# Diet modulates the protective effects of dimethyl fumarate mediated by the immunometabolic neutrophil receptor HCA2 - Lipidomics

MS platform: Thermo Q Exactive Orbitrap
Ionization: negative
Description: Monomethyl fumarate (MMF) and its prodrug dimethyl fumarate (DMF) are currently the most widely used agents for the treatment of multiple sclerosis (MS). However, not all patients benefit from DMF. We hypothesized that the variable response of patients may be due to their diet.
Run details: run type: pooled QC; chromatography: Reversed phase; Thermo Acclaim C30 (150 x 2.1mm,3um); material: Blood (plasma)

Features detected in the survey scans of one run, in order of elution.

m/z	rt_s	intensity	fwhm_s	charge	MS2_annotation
1485.821	72	3.5e6	5	1
1441.795	72	3.1e6	5	1
1573.872	72	3.1e6	5	1
1529.847	72	3.0e6	5	1
1617.898	72	2.7e6	7	-
1397.768	72	2.5e6	5	1
1661.926	72	2.4e6	5	1
1354.746	72	1.5e6	7	-
269.087	77	2.0e6	11	-
351.012	84	2.2e6	8	-
335.047	84	2.1e6	8	1
512.268	84	2.0e6	11	1
572.243	84	1.5e6	11	-
357.029	84	1.2e6	8	-
514.284	87	2.7e7	11	1
329.030	87	6.0e6	13	1
313.065	87	2.9e6	11	1
582.272	87	9.7e5	11	-
291.083	90	6.9e6	16	1	EDTA, C10H16N2O8 [M-H]-
498.289	95	3.9e6	17	1
329.233	95	2.2e6	17	1
407.280	95	1.9e6	11	1
315.041	97	1.2e6	54	-
343.995	98	1.0e7	46	1
329.047	98	3.9e6	10	1
267.160	98	1.2e6	12	1	C15H23O4-
484.268	108	2.3e6	13	1	LPC 12:0, C20H42NO7P [M+HCOO]-
265.148	117	3.3e6	9	1	C12H26O4S [M-H]-
512.299	138	9.7e6	12	1
562.315	138	3.9e6	13	1	LPC 18:3, C26H48NO7P [M+HCOO]-
452.278	138	2.0e6	12	1
311.168	138	1.5e6	15	1
502.294	138	1.3e6	13	1	C25H45NO7P-
619.289	140	7.8e6	13	1	LPI 20:4, C29H49O12P [M-H]-
391.285	140	1.1e6	9	1
595.288	145	1.2e6	13	1	LPI 18:2, C27H49O12P [M-H]-
612.330	146	2.7e7	12	1	LPC 22:6, C30H50NO7P [M+HCOO]-
538.314	146	1.8e7	15	1
552.309	146	1.8e7	12	1	C29H47NO7P-
478.293	146	5.2e6	12	1	C23H45NO7P-
1155.661	149	2.2e6	9	1
1057.647	149	1.6e6	12	-
1131.661	152	9.0e6	13	1
524.277	152	4.6e6	16	1	LPE 22:6, C27H44NO7P [M-H]-
1081.646	152	1.8e6	12	1
656.318	152	1.3e6	8	1
1199.648	152	1.1e6	9	1
588.330	155	1.2e8	13	1	LPC 20:4, C28H50NO7P [M+HCOO]-
528.309	155	7.1e7	11	1	C27H47NO7P-
303.232	155	4.9e6	16	1
1650.993	155	3.2e6	13	1
582.283	155	2.3e6	13	1
1175.645	155	1.7e6	16	1
632.356	155	1.3e6	11	-
325.184	155	1.2e6	19	-
602.346	155	1.1e6	13	-
1107.662	157	2.3e7	13	1
1626.991	157	5.9e6	10	1
578.345	157	2.3e6	13	1
2146.316	157	2.1e6	7	1
2171.319	157	1.0e6	10	-
564.330	160	2.5e8	13	1
504.309	160	1.2e8	13	1	C25H47NO7P-
1083.662	160	4.2e7	11	1
500.278	160	1.0e7	13	1
279.232	160	1.0e7	13	1
1602.992	160	6.4e6	11	1
608.356	160	2.3e6	13	1
2122.317	160	1.9e6	8	1
554.301	160	1.4e6	11	-
558.283	162	7.4e6	11	1
1151.648	162	2.8e6	17	1
1019.610	162	2.2e6	11	1
632.317	162	2.2e6	22	1	C28H52NNaO11P-
526.314	162	2.0e6	13	1
1670.978	162	1.5e6	13	1
476.277	164	1.2e7	11	1
995.609	164	2.4e6	11	1
534.283	166	5.8e6	11	1
552.330	171	1.4e6	13	1
1059.662	173	1.3e6	16	1
590.346	175	1.9e7	16	1	LPC 20:3, C28H52NO7P [M+HCOO]-
530.324	175	1.3e7	13	1
614.345	175	1.1e7	11	1
554.324	175	8.4e6	11	1	C29H49NO7P-
339.199	178	1.2e6	14	-
526.293	182	1.2e6	15	-	LPE 22:5, C27H46NO7P [M-H]-
540.330	187	3.5e8	12	1
480.309	187	1.2e8	12	1
1035.662	187	7.1e7	10	1
1530.992	187	1.7e7	10	1
2026.320	187	5.2e6	10	1
255.233	187	4.9e6	16	1
1103.649	187	3.5e6	16	1
554.345	187	2.6e6	12	1
608.317	187	2.5e6	23	1
584.356	187	2.1e6	16	1
1598.978	187	1.8e6	13	1
2094.308	187	1.4e6	10	1
1581.007	187	1.3e6	10	1
